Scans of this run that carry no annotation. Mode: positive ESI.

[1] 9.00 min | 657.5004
mz,intensity
143.0903,5
158.9579,6
181.1164,6
222.1128,6
265.1411,6
303.2348,8
327.1921,7
327.2180,6
349.1967,8
350.2026,7
355.2642,7
363.2170,8
373.2304,7
375.2005,6
375.2458,7
377.2252,7
401.2202,9
403.2198,6
427.2893,8
429.2363,5
429.2698,7
591.4453,5
593.4283,6
654.3964,7
654.4807,32
655.3942,10
655.4880,56
657.4940,100

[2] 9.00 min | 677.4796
mz,intensity
184.0759,55
200.9486,15
212.0923,6
243.1378,10
293.1735,8
323.1881,9
329.2145,7
345.2067,10
347.2590,7
349.2025,9
351.2239,8
365.2037,10
369.2368,11
425.2298,7
427.2799,26
607.4880,11
610.4569,8
634.4495,7
656.5260,11
673.4786,6
673.5117,10
674.4383,14
674.4869,24
675.2579,6
675.3700,11
675.4680,69
675.5031,73
677.4756,100

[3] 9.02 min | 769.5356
mz,intensity
441.2033,4
441.2944,100
442.2977,28
459.3082,12
460.3053,5
767.5200,12
769.5381,58

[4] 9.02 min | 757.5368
mz,intensity
184.0771,29
226.9473,9
319.2229,8
353.2485,6
380.2432,5
383.2225,6
395.2585,6
405.2408,7
406.2450,6
427.2794,100
428.2787,33
429.2554,11
435.2507,5
441.2985,36
442.3019,8
445.2890,8
459.3187,10
473.2778,5
685.4760,6
686.4760,7
689.5045,9
691.4731,5
753.4861,6
753.5452,8
754.4977,10
754.5370,12
755.4758,23
755.5353,36

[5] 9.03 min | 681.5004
mz,intensity
119.0906,6
184.0755,5
219.1008,5
259.1613,4
301.1530,4
317.1579,5
339.2912,5
343.1892,6
351.2324,6
354.2058,5
355.2141,5
369.1979,5
369.2324,8
369.2721,5
399.2303,11
401.2333,6
405.2502,5
411.2477,5
423.2044,5
425.2562,6
427.2558,27
428.2397,6
428.2830,9
429.2640,24
531.3379,4
678.4806,18
679.4911,100
681.5017,73

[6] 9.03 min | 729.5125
mz,intensity
161.1301,4
184.0572,4
199.0719,4
227.1441,4
237.0884,7
292.1418,4
369.2393,5
370.2495,5
383.2830,11
398.2149,4
405.2363,33
406.2410,6
427.2775,6
441.2976,6
443.2466,6
659.4407,7
663.4974,4
664.4875,4
669.4377,4
669.5032,15
685.4114,7
685.4786,11
686.4722,4
725.5124,6
726.4824,5
726.5239,8
727.4988,44
729.5030,100

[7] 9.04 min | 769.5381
mz,intensity
351.2265,4
441.2942,100
442.2976,24
459.3018,12
767.5262,9
769.5375,49

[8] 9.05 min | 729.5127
mz,intensity
197.0558,4
225.1622,3
227.1470,6
247.1378,5
317.1610,4
331.2687,4
370.2006,4
383.2935,8
401.2540,4
405.2210,7
405.2440,10
406.2450,3
427.2719,8
441.2965,11
442.2771,5
443.2325,5
658.4503,4
659.4678,6
660.4697,8
669.5059,12
670.5120,11
685.4630,7
686.4658,4
725.5367,4
726.4991,10
727.3618,5
727.4935,39
729.5080,100

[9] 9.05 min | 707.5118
mz,intensity
105.0722,7
159.1271,7
181.0849,7
190.0951,7
200.9512,8
213.1687,8
227.1399,9
245.1538,10
275.2038,6
329.1563,6
337.2413,6
351.2471,6
359.2535,7
377.2598,11
383.2817,14
401.2285,9
405.2316,9
425.2270,6
425.2654,7
427.2764,65
428.2814,22
429.2563,14
445.2578,6
703.4470,7
703.5042,12
704.4843,21
705.5073,71
707.5164,100

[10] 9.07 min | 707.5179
mz,intensity
184.0733,14
200.9567,15
259.1818,9
346.2075,11
351.2405,11
354.1695,11
367.2189,9
370.2870,13
381.2527,9
383.2451,15
383.2799,24
406.2410,11
413.2584,13
427.2310,22
427.2835,40
428.2259,12
428.2537,10
428.2925,14
429.2794,17
445.2882,12
446.3250,10
703.5048,12
704.4433,9
704.5032,47
704.5876,9
705.3801,10
705.5060,86
707.5103,100

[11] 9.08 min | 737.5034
mz,intensity
158.9667,19
184.0773,21
226.9498,57
359.2207,17
369.2789,19
382.2179,14
399.2705,12
406.2505,13
429.2473,19
430.2697,13
441.2949,61
442.2754,19
443.2933,23
455.2654,15
457.2633,17
459.2597,13
667.5043,13
669.3709,14
669.5088,100
670.4849,32
670.5137,35
719.5275,15
733.4930,12
733.5332,21
734.5014,37
735.4282,26
735.4617,41
735.5184,90

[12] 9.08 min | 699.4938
mz,intensity
226.9433,24
273.1775,10
305.2274,8
342.2123,14
343.2098,8
344.2259,23
345.2369,11
369.2334,9
371.2540,11
415.2437,12
441.2938,20
442.2604,13
442.3029,29
443.2641,13
460.2666,8
629.3865,9
629.4841,19
631.4658,12
631.5030,17
633.4752,13
633.5208,9
634.5186,11
681.5137,10
695.5438,9
696.5216,48
697.4019,17
697.4778,62
697.5115,100

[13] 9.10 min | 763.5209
mz,intensity
184.0762,15
185.0830,4
226.9521,9
441.2168,5
441.2954,75
442.2976,17
443.3043,4
695.5231,100
696.5250,47
697.5340,15
698.5494,4
759.5330,6
760.5340,8
761.4695,4
761.5403,18
763.5292,9

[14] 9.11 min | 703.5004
mz,intensity
135.1133,5
157.1033,9
158.9668,8
207.1383,6
211.0522,5
226.9527,13
291.1507,5
328.1778,5
343.2126,6
344.2288,7
345.1903,7
347.2567,6
369.2253,5
371.2600,10
401.2484,15
402.2668,10
405.2195,6
419.2468,6
427.2830,6
633.4343,5
633.5011,19
634.5224,10
635.4697,12
636.4769,7
682.5283,5
700.4862,13
701.5038,66
703.5084,100

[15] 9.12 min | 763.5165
mz,intensity
184.0724,15
226.9570,6
375.2874,5
383.3018,6
441.2960,65
442.2967,15
443.2235,5
459.3043,10
460.3111,7
695.4004,12
695.5222,100
696.5237,41
697.5263,10
759.5204,5
760.5443,9
761.5275,24

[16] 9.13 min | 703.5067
mz,intensity
158.9657,6
175.0967,4
226.9571,5
265.2673,4
321.2423,5
341.2196,4
344.2212,9
345.2330,6
346.2338,5
357.1982,4
369.2257,4
369.2531,4
375.2265,8
378.2401,5
401.2659,26
402.2773,5
427.2890,6
445.2750,5
633.4714,19
634.5140,7
635.4596,11
635.4937,8
636.4556,4
700.3958,6
700.5150,17
701.4935,27
701.5179,28
703.5133,100

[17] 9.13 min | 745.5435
mz,intensity
163.1097,8
179.0755,10
184.0746,41
200.9501,9
204.1139,9
243.1342,9
319.2372,12
328.2433,8
329.2436,8
331.2664,13
337.2530,10
353.2641,9
383.2886,51
384.2980,18
413.2692,11
441.2924,100
442.2404,9
442.3003,21
459.3140,12
460.3159,22
609.4482,18
675.4939,10
679.4768,8
741.4916,8
742.5121,20
743.1926,8
743.4233,17
743.5151,61

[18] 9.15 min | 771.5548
mz,intensity
353.2500,4
441.2948,100
442.2982,30
443.2898,4
459.3099,12
460.3093,4
769.5525,9
771.5514,61

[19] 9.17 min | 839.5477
mz,intensity
158.9677,20
184.0815,9
226.9541,18
251.1649,6
350.1838,7
357.2378,8
378.2890,7
422.1981,7
441.2238,21
441.2887,45
442.2267,6
442.2636,9
442.2989,30
459.2547,8
459.3089,14
633.5096,13
638.4760,7
671.4874,6
705.4939,9
771.4702,18
771.5516,100
772.3677,9
772.5422,39
773.5496,16
804.5712,7
836.6332,10
837.5328,20
837.5809,22

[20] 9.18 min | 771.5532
mz,intensity
441.2956,100
442.3006,29
443.2997,5
459.3021,9
460.3121,5
768.5295,5
769.5350,19
771.5486,65

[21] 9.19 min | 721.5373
mz,intensity
441.2944,100
442.2979,27
459.3044,12
718.5295,7
719.5192,17
721.5364,81

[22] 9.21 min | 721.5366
mz,intensity
441.2934,100
442.2984,28
459.3044,11
718.5205,8
719.5229,15
721.5345,70

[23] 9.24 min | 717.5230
mz,intensity
251.1752,4
307.1896,4
329.1656,3
345.2036,8
363.2536,3
369.2451,5
387.2484,5
411.2603,3
415.2817,5
429.2758,3
431.2709,4
433.2835,5
435.2700,3
441.1870,4
441.2939,27
459.2881,3
489.2873,3
585.4005,3
585.4490,7
647.5292,3
685.5002,6
686.5049,5
687.4785,6
713.5176,4
714.5312,15
715.4983,23
715.5367,19
717.5285,100

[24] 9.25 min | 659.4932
mz,intensity
213.1613,6
227.1871,6
313.2617,6
331.2457,8
333.2420,6
336.2574,6
345.2170,6
349.2280,6
351.2466,22
357.2273,9
361.2312,7
373.1977,7
373.2318,19
374.2324,7
375.2171,10
375.2561,7
377.2523,14
379.2006,6
383.2991,6
399.2539,6
403.2544,6
407.2753,6
627.4389,8
628.4654,6
656.4891,19
657.3591,10
657.4964,63
659.4864,100

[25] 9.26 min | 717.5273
mz,intensity
173.1270,2
341.2103,7
345.2036,4
373.2226,3
387.2271,3
401.2725,2
405.2320,2
411.2470,3
413.2691,3
415.2745,4
416.2797,3
429.2608,4
431.2776,3
441.3030,12
461.2866,4
489.3138,2
585.4417,2
647.5374,4
653.4718,4
661.4793,3
685.4736,6
685.5104,9
686.5004,5
687.4848,4
714.5357,12
715.4041,3
715.5115,24
717.5292,100

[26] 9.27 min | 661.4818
mz,intensity
119.0937,8
313.2646,7
315.1957,9
323.2211,9
325.2332,10
331.2156,7
331.2672,14
333.2357,8
345.1997,12
349.2278,7
351.2420,12
356.2250,7
357.2186,6
369.2846,13
374.2424,7
375.2304,7
377.2159,7
377.2810,9
379.2137,9
381.1937,7
381.2382,9
403.2192,7
411.2490,7
627.4436,9
658.4969,28
659.3583,11
659.5159,100
661.4872,90

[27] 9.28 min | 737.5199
mz,intensity
184.0694,7
218.1272,6
226.9485,13
342.2196,6
345.2394,7
370.2520,6
388.2437,6
389.2581,7
399.2060,7
407.2062,6
411.2466,6
413.2475,5
427.2481,9
429.2554,7
455.2837,10
456.2844,6
457.2930,6
611.4424,6
668.4797,9
669.5226,7
671.4993,6
683.5335,6
719.5226,5
733.5355,10
734.5033,18
735.4420,13
735.5237,39
737.5225,100

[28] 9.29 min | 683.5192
mz,intensity
226.9511,5
317.1695,9
353.2004,5
399.2587,5
403.2399,5
425.2448,4
427.2816,100
428.2828,32
429.2685,13
441.2890,6
445.2963,17
612.4321,5
680.4727,7
681.3948,5
681.4695,35
681.5092,57
683.5192,85

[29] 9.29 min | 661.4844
mz,intensity
105.0115,7
151.1078,6
199.1074,7
209.1097,8
227.1755,8
301.1908,7
301.2199,7
302.2242,7
311.2346,6
331.2622,14
337.2468,8
347.2315,7
351.2387,12
352.2528,10
369.2718,17
379.2513,7
381.2198,7
405.2329,9
407.2423,11
627.4636,9
657.4615,8
658.4202,7
658.5153,26
658.6266,7
659.3616,10
659.4456,35
659.5225,100
661.4750,57

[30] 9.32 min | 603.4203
mz,intensity
111.0864,6
181.1255,7
220.1391,6
223.1360,5
273.1749,10
319.2231,6
321.2383,9
345.1981,7
347.2502,8
348.2424,5
531.4093,6
535.3373,10
535.4338,100
536.4128,43
537.4362,10
585.4446,7
601.4135,18
601.4826,20

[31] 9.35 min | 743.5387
mz,intensity
160.0592,4
304.1610,3
331.1634,3
337.2507,3
367.2031,4
369.2419,4
369.2798,8
373.2210,3
375.2504,3
387.2390,8
405.2335,12
405.2679,4
413.2489,5
415.2808,9
429.2571,3
431.2283,4
461.2766,8
611.4692,7
673.5113,6
675.4218,3
687.4710,6
711.4797,3
711.5299,8
712.5127,5
739.5512,5
740.5404,9
741.5194,29
743.5397,100

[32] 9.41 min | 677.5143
mz,intensity
149.1001,12
162.1400,11
184.0792,14
200.9549,22
291.1448,12
333.2416,11
337.2408,16
345.2201,24
345.2495,24
347.2559,25
350.2737,16
371.2485,12
372.2482,11
383.2537,12
383.2957,37
393.2239,11
393.2577,21
394.2490,12
395.2480,15
397.2709,27
398.2563,11
425.2487,17
427.2768,27
611.4504,32
612.4579,11
674.4835,51
675.4039,19
675.4867,100

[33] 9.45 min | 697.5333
mz,intensity
441.2941,100
442.2979,31
443.2960,5
459.3022,12
561.4427,10
695.5189,11
697.5337,61

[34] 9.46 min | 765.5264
mz,intensity
158.9671,14
226.9506,8
441.2945,97
442.3012,28
443.3074,4
459.2497,5
459.3033,11
561.4324,6
637.4722,12
638.4710,7
697.3531,4
697.5375,100
698.3956,6
698.5381,53
699.4669,4
699.5281,21
700.5517,7
762.5207,8
762.5756,6
763.5003,4
763.5567,12

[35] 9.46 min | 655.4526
mz,intensity
194.0994,5
197.1595,5
203.1042,5
229.1114,5
241.1527,6
317.2051,11
345.2226,7
351.2253,7
351.2512,8
369.1964,5
373.2100,10
377.2443,11
395.2385,8
396.2326,8
396.2630,6
398.2360,5
399.2425,7
495.3998,6
587.3121,5
587.3547,5
587.4641,100
588.3775,7
588.4606,37
589.4775,10
652.4006,5
652.5093,16
653.4770,17
653.5172,13

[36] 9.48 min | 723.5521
mz,intensity
441.2950,100
442.3008,27
443.2969,5
459.3086,15
460.3082,5
587.4647,9
721.5348,11
723.5512,66

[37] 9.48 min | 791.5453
mz,intensity
158.9649,12
226.9560,4
441.2959,73
442.2937,21
443.3042,6
459.2743,4
459.3161,10
460.3162,5
663.4988,4
723.5500,100
724.4360,5
724.5546,56
725.5652,8
787.5644,5
789.5062,5
789.5623,11
791.5370,7

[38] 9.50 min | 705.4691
mz,intensity
199.1396,10
200.1535,9
204.0966,7
213.1628,11
226.9519,8
227.1470,11
233.1645,8
243.1187,10
273.1465,11
275.1495,8
319.2357,11
320.2457,7
338.2473,8
346.2473,7
383.2893,30
384.2906,51
385.3080,8
405.2197,11
425.2656,16
427.2761,20
635.4623,10
637.4755,100
638.4826,22
639.4938,11
661.4861,9
702.5577,10
703.3512,8
703.5125,49

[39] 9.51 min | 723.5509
mz,intensity
441.2935,100
442.2995,26
459.3038,9
587.4651,7
721.5355,7
723.5495,58

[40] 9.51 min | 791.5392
mz,intensity
158.9687,11
441.2382,16
441.2930,78
442.2981,20
459.3089,8
723.3936,6
723.5488,100
724.5527,57
725.5624,13
789.5110,5
789.5624,11
791.5507,6

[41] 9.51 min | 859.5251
mz,intensity
158.9647,17
216.9182,6
226.9521,28
441.2307,11
441.2903,54
442.3026,20
459.3022,9
723.4576,11
723.5480,100
724.4433,9
724.5262,38
724.5603,47
725.5554,16
857.6049,8

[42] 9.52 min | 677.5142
mz,intensity
105.0719,6
147.1218,6
157.1087,5
158.9629,5
200.9508,10
209.1104,6
210.1868,5
227.1466,6
308.1454,5
313.1727,5
327.2542,5
351.2271,10
371.2599,5
383.2749,12
384.2855,7
393.2268,5
393.2537,10
394.2208,6
395.2450,29
396.2608,6
549.4472,8
611.4444,6
613.4770,33
645.4745,7
674.5025,9
675.4153,14
675.5074,39
677.5118,100

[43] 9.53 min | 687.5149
mz,intensity
159.1203,10
331.1782,8
353.2448,10
357.2369,9
361.2756,8
369.3468,11
371.2568,11
385.2695,11
405.2385,7
409.2426,9
427.2822,8
431.2824,7
549.4464,16
551.4077,8
561.4399,8
561.4656,10
619.4829,8
655.3996,8
655.4846,27
656.4965,26
669.4888,8
683.5132,8
684.3904,7
684.4264,7
684.5328,24
685.4496,35
685.5093,40
687.5121,100

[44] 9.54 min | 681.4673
mz,intensity
107.9726,6
109.1035,8
131.0815,6
163.0761,5
184.0713,7
193.0833,7
203.1092,9
234.0972,5
322.2366,5
328.2220,6
347.2486,10
351.2341,7
395.2385,5
396.2440,11
397.2226,6
427.2767,8
441.3085,6
549.4318,6
611.4579,14
613.3733,15
613.4757,100
614.3165,7
614.4411,18
614.4823,41
678.3870,6
678.5122,26
679.4345,13
679.5297,37

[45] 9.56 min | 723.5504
mz,intensity
205.0748,4
383.2158,4
398.2751,4
413.2610,7
441.1726,4
441.2949,93
442.1332,6
442.1805,4
442.2957,29
443.3088,6
459.3008,17
460.3154,7
587.4315,11
587.4711,16
588.4465,10
589.4661,6
652.4745,4
653.5023,4
663.3940,5
663.4928,15
664.5015,23
685.4384,5
719.5262,5
720.5140,13
721.3223,5
721.5322,36
723.5518,100

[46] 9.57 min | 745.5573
mz,intensity
286.1073,3
305.1751,3
325.2375,3
345.1893,3
349.2669,3
369.2322,3
397.2764,3
415.2519,3
417.2850,4
433.2852,3
441.3042,4
443.3077,9
444.3054,4
613.4821,11
663.4809,3
675.4854,3
677.5248,3
681.4967,4
687.5005,4
713.5355,10
714.5363,3
715.4713,3
715.5176,5
741.5596,5
742.4780,3
742.5403,4
743.5197,17
745.5543,100

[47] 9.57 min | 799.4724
mz,intensity
663.3912,10
663.4925,100
664.4009,8
664.4993,52
665.5089,16

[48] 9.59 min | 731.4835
mz,intensity
351.2298,4
401.2634,5
663.4930,100
664.4997,45
665.5032,12
729.5251,7

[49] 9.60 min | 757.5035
mz,intensity
687.4855,4
687.5184,5
689.3335,4
689.5120,100
690.5189,51
691.5056,11
753.5696,4
755.5615,8

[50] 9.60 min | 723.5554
mz,intensity
314.2799,8
349.2759,8
351.2880,6
412.2512,7
439.2291,8
439.2840,10
441.2144,12
441.2971,100
442.2096,7
442.3062,31
443.2726,13
459.3033,15
460.3004,10
586.4402,7
587.3625,8
587.4653,21
588.4625,16
639.5107,7
652.4832,7
663.4938,46
664.4268,8
664.4734,13
685.4190,8
708.5279,6
720.4269,9
720.5283,12
720.5795,7
721.5363,50

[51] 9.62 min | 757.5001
mz,intensity
401.2740,6
689.4167,11
689.5099,100
690.5162,42
691.5123,11
755.5422,11

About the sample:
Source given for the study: animalia
Acquired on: maXis
Preparation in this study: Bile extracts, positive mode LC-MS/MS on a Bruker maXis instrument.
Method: positive mode LC-MS/MS, maXis
Material: bile
Title: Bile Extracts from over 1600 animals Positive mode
